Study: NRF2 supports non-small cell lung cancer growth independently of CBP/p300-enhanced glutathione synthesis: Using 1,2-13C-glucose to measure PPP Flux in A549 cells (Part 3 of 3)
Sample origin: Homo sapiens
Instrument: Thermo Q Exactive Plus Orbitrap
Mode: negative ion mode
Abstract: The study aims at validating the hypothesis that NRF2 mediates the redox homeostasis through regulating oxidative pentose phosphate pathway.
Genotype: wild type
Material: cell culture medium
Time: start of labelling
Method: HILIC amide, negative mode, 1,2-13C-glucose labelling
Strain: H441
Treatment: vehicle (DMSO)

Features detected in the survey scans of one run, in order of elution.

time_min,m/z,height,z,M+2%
1.05,301.213,9.2e4,-,-
1.05,314.930,8.5e4,-,-
1.05,121.943,8.5e4,-,-
1.06,121.028,1.2e6,1,-
1.06,132.867,1.1e6,-,-
1.06,134.864,6.0e5,-,-
1.06,123.901,4.2e5,-,-
1.06,272.883,2.8e5,-,-
1.06,176.842,2.4e5,-,-
1.06,209.968,2.4e5,-,-
1.06,178.842,2.0e5,-,-
1.06,253.144,1.8e5,-,-
1.06,125.899,1.5e5,-,-
1.06,84.950,1.4e5,-,-
1.06,197.092,1.1e5,-,-
1.06,171.138,5.2e5,1,-
1.06,173.003,1.2e5,-,-
1.06,221.154,1.0e5,-,-
1.06,180.033,9.0e4,-,-
1.06,241.072,8.3e4,-,-
1.07,182.038,2.3e5,-,-
1.07,146.024,2.2e5,-,-
1.07,383.176,2.2e5,1,74
1.07,311.223,2.0e5,-,-
1.07,257.175,1.3e5,-,-
1.07,256.961,1.0e5,-,-
1.07,286.912,9.9e4,-,-
1.07,271.228,4.8e5,1,-
1.07,116.933,2.3e5,-,-
1.07,230.006,2.1e5,-,-
1.07,154.946,1.9e5,-,-
1.07,446.172,1.8e5,-,-
1.07,313.931,1.8e5,-,-
1.07,241.181,1.7e5,-,-
1.07,192.911,1.3e5,-,-
1.07,188.971,1.2e5,-,-
1.07,113.017,1.2e5,-,-
1.07,298.956,9.5e4,-,-
1.07,243.160,8.6e4,-,-
1.08,180.102,1.9e5,-,-
1.08,232.924,1.8e5,-,-
1.08,196.902,8.8e4,-,-
1.08,273.883,8.0e4,-,-
1.08,347.199,2.7e5,-,-
1.08,267.160,1.3e5,-,-
1.08,250.981,1.0e5,-,-
1.08,130.956,9.1e4,-,-
1.08,195.905,3.3e5,-,-
1.08,164.034,8.8e4,-,-
1.09,117.927,1.0e6,-,-
1.09,125.899,9.3e4,-,-
1.09,248.846,5.5e5,-,-
1.09,169.876,2.2e5,-,-
1.09,227.165,1.7e5,-,-
1.09,248.998,1.2e5,-,-
1.09,248.944,9.7e4,-,-
1.09,284.223,9.3e4,-,-
1.10,116.933,2.1e5,-,-
1.10,248.952,1.6e5,-,-
1.10,137.035,1.0e5,-,-
1.10,365.980,8.6e4,-,-
1.10,182.045,1.3e5,-,-
1.10,110.974,1.0e5,-,-
1.11,148.969,1.4e5,-,-
1.11,415.234,1.3e5,-,-
1.12,221.081,1.3e5,-,-
1.12,517.976,1.0e5,-,-
1.12,222.952,1.0e5,-,-
1.12,562.874,1.6e5,-,-
1.12,213.149,1.3e5,-,-
1.12,201.905,1.2e5,-,-
1.12,245.150,1.0e5,-,-
1.12,381.881,5.4e5,-,-
1.12,243.899,5.2e5,-,-
1.12,245.894,2.0e5,-,-
1.12,194.855,1.5e5,-,-
1.12,219.977,1.1e5,-,-
1.12,137.891,9.7e4,-,-
1.12,163.911,9.3e4,-,-
1.12,200.128,9.1e4,-,-
1.13,249.100,5.6e5,-,-
1.13,383.881,5.3e5,-,-
1.13,259.166,4.4e5,1,-
1.13,162.913,4.3e5,1,-
1.13,560.875,3.9e5,-,-
1.13,115.919,3.3e5,-,-
1.13,392.846,2.7e5,-,-
1.13,240.902,2.1e5,-,-
1.13,348.898,1.5e5,-,-
1.13,199.144,1.5e5,-,-
1.13,231.943,1.4e5,-,-
1.13,606.851,1.3e5,-,-
1.13,287.197,1.2e5,-,-
1.13,331.032,1.0e5,-,-
1.13,316.257,9.8e4,-,-
1.13,221.874,3.3e5,-,-
1.13,223.872,1.8e5,-,-
1.13,162.939,1.5e5,-,-
1.13,196.852,1.4e5,-,-
1.13,248.894,1.2e5,-,-
